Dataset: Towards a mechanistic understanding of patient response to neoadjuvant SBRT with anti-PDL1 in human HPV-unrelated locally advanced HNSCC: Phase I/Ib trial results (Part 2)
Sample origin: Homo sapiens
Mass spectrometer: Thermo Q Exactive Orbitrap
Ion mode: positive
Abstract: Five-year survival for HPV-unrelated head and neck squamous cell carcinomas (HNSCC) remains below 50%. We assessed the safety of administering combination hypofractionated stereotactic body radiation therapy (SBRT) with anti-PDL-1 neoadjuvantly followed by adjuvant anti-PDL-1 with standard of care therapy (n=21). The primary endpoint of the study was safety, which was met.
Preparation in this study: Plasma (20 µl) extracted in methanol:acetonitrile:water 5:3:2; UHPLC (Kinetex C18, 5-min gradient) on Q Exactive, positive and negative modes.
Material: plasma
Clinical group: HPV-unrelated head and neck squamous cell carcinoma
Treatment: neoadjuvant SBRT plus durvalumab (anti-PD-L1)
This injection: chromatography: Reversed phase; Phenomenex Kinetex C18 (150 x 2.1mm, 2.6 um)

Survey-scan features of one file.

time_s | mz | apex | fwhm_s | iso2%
71 | 80.049 | 3.4e6 | 23 | -
71 | 99.512 | 1.1e6 | 54 | -
71 | 79.042 | 4.1e5 | 23 | -
72 | 371.020 | 1.5e6 | 42 | -
72 | 337.014 | 5.0e5 | 44 | -
76 | 85.076 | 5.6e5 | 46 | -
80 | 126.972 | 3.6e5 | 50 | -
86 | 98.512 | 8.5e5 | 38 | -
86 | 158.003 | 4.6e5 | 46 | -
86 | 116.962 | 5.4e5 | 49 | -
86 | 100.510 | 4.4e5 | 54 | -
90 | 139.982 | 8.2e5 | 21 | -
90 | 143.040 | 7.1e5 | 44 | -
91 | 120.081 | 2.6e6 | 10 | -
91 | 102.091 | 1.6e6 | 16 | -
91 | 144.957 | 4.3e5 | 50 | -
91 | 166.086 | 5.1e6 | 9 | -
91 | 113.964 | 7.9e5 | 36 | -
91 | 141.959 | 4.0e5 | 33 | -
101 | 102.128 | 1.1e6 | 3 | -
101 | 194.117 | 5.6e5 | 2 | -
102 | 158.961 | 5.9e5 | 30 | -
102 | 122.096 | 4.0e5 | 2 | -
102 | 220.118 | 7.2e5 | 2 | -
102 | 128.951 | 3.8e5 | 21 | -
103 | 185.983 | 2.9e6 | 37 | -
103 | 140.986 | 2.0e6 | 37 | -
103 | 182.985 | 1.3e6 | 31 | -
103 | 163.133 | 1.1e6 | 60 | -
103 | 153.139 | 7.4e5 | 2 | -
103 | 175.954 | 7.4e5 | 37 | -
103 | 149.023 | 7.2e5 | 62 | -
103 | 216.981 | 6.9e5 | 4 | -
103 | 279.159 | 6.3e5 | 61 | -
103 | 186.981 | 6.1e5 | 46 | -
103 | 174.957 | 5.8e5 | 37 | -
103 | 199.988 | 5.1e5 | 26 | -
103 | 172.956 | 3.8e5 | 31 | -
103 | 195.123 | 3.8e5 | 2 | -
103 | 200.972 | 3.7e5 | 53 | -
